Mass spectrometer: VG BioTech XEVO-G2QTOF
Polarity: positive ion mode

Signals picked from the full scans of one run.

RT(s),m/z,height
750,189.959,2.0e2
750,368.197,1.2e2
751,254.151,3.6e2
751,100.078,1.7e2
751,202.174,1.4e2
751,353.207,2.5e2
751,200.163,1.8e2
751,399.197,1.5e2
752,182.192,1.5e2
752,231.100,3.0e2
753,565.152,3.0e2
753,202.183,2.6e2
753,425.166,2.5e2
753,234.957,2.1e2
753,429.246,1.3e2
753,158.115,1.2e2
753,234.967,3.3e2
753,383.183,1.4e2
753,381.172,2.1e2
753,354.417,1.4e2
754,365.173,3.8e2
754,235.176,1.7e2
754,363.143,1.5e2
754,565.146,3.6e2
754,465.333,1.3e2
755,246.122,1.4e2
755,415.197,1.2e2
755,182.188,2.0e2
755,231.103,1.9e2
755,338.345,1.7e2
755,255.161,1.4e2
755,111.092,1.1e2
756,236.144,3.6e2
756,240.158,3.5e2
756,184.132,2.9e2
756,422.306,1.5e2
758,231.099,2.4e2
758,187.128,2.0e2
758,565.166,1.5e2
758,129.069,1.3e2
759,184.135,2.1e2
759,429.236,1.3e2
760,525.227,1.9e2
760,557.085,1.2e2
761,233.080,2.7e2
761,381.163,1.6e2
761,164.937,1.3e2
761,369.203,1.2e2
761,351.199,2.4e2
761,158.120,1.4e2
762,363.158,2.3e2
762,231.094,1.2e2
762,565.157,2.6e2
762,525.212,1.2e2
763,347.184,1.6e2
763,191.960,1.5e2
763,363.145,1.5e2
763,525.243,1.3e2
763,103.955,1.6e2
764,367.171,1.4e2
764,430.999,1.3e2
768,136.062,2.5e2
769,125.985,3.9e2
769,284.912,2.8e2
769,252.460,2.4e2
769,81.521,2.2e2
770,113.518,1.3e2
770,130.008,2.0e2
771,148.056,1.3e2
771,125.964,2.3e2
771,174.952,2.1e2
771,241.884,2.0e2
771,108.965,1.3e2
772,137.960,2.1e2
772,124.957,1.2e2
772,115.961,3.8e2
772,140.951,2.7e2
772,158.004,2.6e2
773,174.959,1.8e2
773,196.992,1.4e2
773,111.986,1.2e2
773,158.989,1.2e2
774,172.957,3.5e2
774,286.908,1.5e2
774,313.901,1.1e2
775,90.508,1.9e2
775,150.990,1.5e2
775,257.918,1.2e2
775,354.844,3.6e2
775,341.812,3.4e2
775,160.982,2.6e2
775,253.910,2.3e2
775,356.837,3.0e2
775,149.932,2.5e2
775,258.913,2.1e2
775,199.975,1.7e2
775,201.974,1.4e2
775,141.955,2.9e2
775,141.981,2.4e2
775,166.985,2.1e2
775,213.889,2.1e2
775,146.983,1.5e2
776,171.995,2.3e2
776,113.016,2.3e2
776,137.964,1.5e2
776,184.990,3.0e2
776,158.001,3.0e2
776,242.979,1.9e2
776,127.971,1.1e2
777,149.991,2.7e2
777,239.889,1.9e2
777,280.912,1.5e2
777,108.961,1.5e2
777,152.997,1.5e2
777,143.040,1.1e2
777,154.964,3.6e2
777,115.965,1.4e2
778,169.963,3.0e2
778,223.993,2.4e2
778,112.519,2.2e2
778,149.928,1.8e2
778,153.013,1.3e2
779,158.004,3.6e2
779,158.988,1.6e2
779,111.520,3.9e2
779,109.021,2.8e2
779,90.005,1.4e2
779,109.521,1.2e2
779,183.965,1.1e2
780,111.980,2.5e2
780,181.976,1.6e2
780,155.973,1.3e2
780,140.997,2.3e2
780,242.882,1.5e2
780,138.995,1.4e2
780,200.993,1.3e2
781,140.992,2.7e2
781,131.929,1.2e2
783,223.985,2.2e2
783,108.963,1.1e2
784,180.991,2.7e2
784,219.930,1.7e2
784,137.989,1.6e2
784,138.480,1.5e2
784,111.524,1.4e2
785,156.961,3.8e2
785,137.961,2.3e2
785,181.980,1.6e2
785,223.992,1.4e2
785,234.957,1.4e2
785,156.985,1.3e2
785,142.987,1.3e2
785,172.956,2.4e2
785,234.941,1.6e2
785,174.951,1.3e2
786,187.958,3.0e2
786,172.980,1.2e2
787,165.979,1.6e2
787,97.970,2.2e2
787,111.986,2.0e2
787,303.882,1.3e2
787,254.919,1.1e2
788,110.523,1.6e2
788,131.963,1.2e2
789,113.013,1.4e2
789,144.982,1.2e2
789,145.952,1.1e2
791,111.984,1.7e2
791,137.968,1.4e2
792,98.512,3.2e2
792,187.961,2.1e2
792,112.957,1.7e2
792,200.973,1.6e2
792,238.929,1.4e2
792,143.960,2.9e2
792,147.972,1.2e2
793,172.995,2.2e2
793,182.956,1.8e2
793,184.959,1.7e2
793,139.988,1.3e2
793,139.985,1.3e2
793,130.007,1.2e2
794,186.979,2.8e2
794,178.992,1.4e2
794,258.887,2.4e2
795,112.955,2.0e2
795,172.957,1.1e2
795,96.960,3.8e2
795,159.958,2.2e2
796,142.965,2.0e2
797,139.963,3.9e2
797,304.893,1.3e2
799,98.511,3.1e2
799,154.962,2.3e2
799,147.929,1.8e2
799,241.880,1.8e2
799,114.970,1.5e2
799,154.966,3.4e2
799,275.888,2.1e2
800,142.957,3.4e2
800,131.968,1.9e2
800,89.940,1.2e2
800,193.926,1.3e2
801,142.961,3.3e2
801,193.921,1.1e2
802,202.953,3.3e2
802,169.965,2.9e2
802,153.128,1.5e2
802,195.991,1.2e2
803,169.977,3.5e2
803,186.981,2.1e2
804,180.989,1.3e2
804,171.144,1.2e2
804,258.879,1.8e2
805,183.988,2.1e2
805,110.022,1.8e2
807,163.942,3.0e2
807,202.953,1.5e2
807,184.964,1.1e2
808,241.884,1.9e2
808,114.973,1.3e2
808,169.974,2.6e2
808,199.987,2.5e2
808,186.984,2.0e2
808,187.959,1.7e2
808,200.968,1.2e2
809,171.993,2.6e2
810,183.965,1.2e2
810,182.964,2.2e2
811,100.930,2.2e2
811,189.955,1.1e2
811,117.932,2.2e2
811,186.981,1.6e2
811,117.934,2.7e2
811,235.868,1.4e2
811,147.932,1.2e2
812,169.979,2.3e2
812,276.897,1.3e2
812,258.883,1.7e2
813,143.955,3.4e2
813,169.964,1.3e2
813,96.958,2.0e2
813,193.929,1.2e2
814,145.924,1.8e2
814,145.934,1.3e2
814,281.046,1.5e2
816,107.951,3.5e2
816,156.967,2.2e2
816,235.872,1.6e2
816,137.965,1.2e2
816,160.967,1.6e2
817,172.977,1.3e2
817,145.954,2.3e2
817,241.882,1.5e2
817,100.929,1.4e2
817,158.003,1.4e2
817,180.989,1.1e2
817,184.987,2.8e2
818,163.944,3.1e2
818,184.959,1.3e2
818,137.965,1.3e2
818,145.932,2.4e2
818,258.889,2.0e2
818,96.958,1.9e2
818,187.963,1.8e2
818,154.986,1.3e2
818,145.929,3.5e2
818,258.884,1.5e2
819,139.960,3.5e2
819,263.862,2.3e2
819,186.984,2.1e2
819,183.982,1.3e2
819,140.992,1.1e2
819,114.968,1.7e2
820,182.966,2.3e2
820,186.980,1.8e2
821,96.961,1.8e2
821,100.930,1.4e2
822,171.996,1.3e2
822,172.977,1.6e2
822,258.888,2.1e2
822,202.950,1.2e2
822,112.955,1.1e2
822,184.987,3.8e2
822,235.868,1.3e2
822,171.148,1.1e2
823,154.970,1.2e2
823,131.931,1.6e2
823,116.946,1.1e2
825,235.874,1.7e2
825,186.983,1.4e2
826,156.964,1.4e2
826,140.991,1.1e2
826,142.966,2.3e2
826,161.969,1.8e2
826,169.977,1.2e2
826,164.948,2.8e2
826,153.129,1.3e2
827,154.989,1.3e2
827,136.953,3.1e2
827,146.941,2.4e2
828,116.947,1.1e2
828,136.956,3.9e2
828,145.930,2.9e2
828,100.929,1.2e2
828,172.976,1.1e2
829,145.926,1.5e2
830,182.959,1.4e2
830,161.968,1.6e2
830,96.962,1.3e2
830,235.868,1.3e2
830,263.866,1.3e2
831,187.958,1.2e2
831,107.950,2.8e2
831,184.988,2.6e2
831,140.996,1.3e2
831,89.940,1.2e2
831,241.881,1.7e2
831,182.965,1.5e2
832,154.966,1.9e2
832,161.965,1.6e2
832,187.966,1.5e2
834,161.969,2.3e2
835,184.987,3.5e2
835,187.963,2.0e2
835,182.956,1.1e2
836,202.953,1.2e2
836,131.971,1.5e2
836,136.955,3.8e2
836,100.932,2.8e2
836,142.958,2.6e2
837,235.870,1.3e2
837,161.965,1.3e2
837,154.972,1.5e2
838,246.863,1.5e2
838,154.988,1.5e2
838,169.978,1.3e2
839,184.989,2.0e2
839,100.930,1.7e2
839,145.923,1.4e2
840,164.949,2.7e2
840,161.968,1.3e2
840,199.986,1.4e2
841,156.967,1.8e2
841,117.936,2.0e2
841,140.995,1.2e2
841,129.957,1.1e2
843,116.946,1.5e2
844,258.883,1.5e2
844,161.964,1.1e2
845,136.952,3.4e2
845,145.953,1.7e2
845,164.945,1.4e2
845,182.962,1.5e2
846,100.933,1.5e2
846,169.974,1.2e2
846,96.961,1.8e2
846,193.924,1.2e2
846,146.933,2.8e2
847,182.958,1.4e2
847,145.931,2.9e2
847,184.985,2.6e2
847,161.974,1.9e2
847,107.950,3.1e2
847,235.869,1.3e2
848,117.935,2.9e2
848,131.974,1.3e2
848,154.989,1.7e2
848,186.981,1.2e2
849,164.948,1.8e2
849,187.963,1.2e2
849,136.951,2.9e2
849,182.967,1.2e2
849,153.127,1.7e2
850,154.967,1.8e2
850,182.990,3.0e2
850,145.957,1.6e2
852,107.954,2.4e2
852,184.964,1.4e2
852,97.968,3.0e2
853,89.938,1.3e2
853,146.934,2.1e2
853,147.932,1.2e2
853,100.931,1.2e2
854,161.969,1.2e2
854,171.992,1.5e2
854,156.968,1.3e2
854,154.964,1.1e2
854,145.927,3.0e2
854,142.962,2.4e2
855,187.957,1.2e2
855,156.964,1.4e2
855,136.949,2.0e2
856,164.946,1.4e2
856,131.970,1.4e2
856,97.965,1.3e2
856,96.963,1.3e2
856,199.991,1.2e2
856,258.880,1.2e2
856,161.972,1.8e2
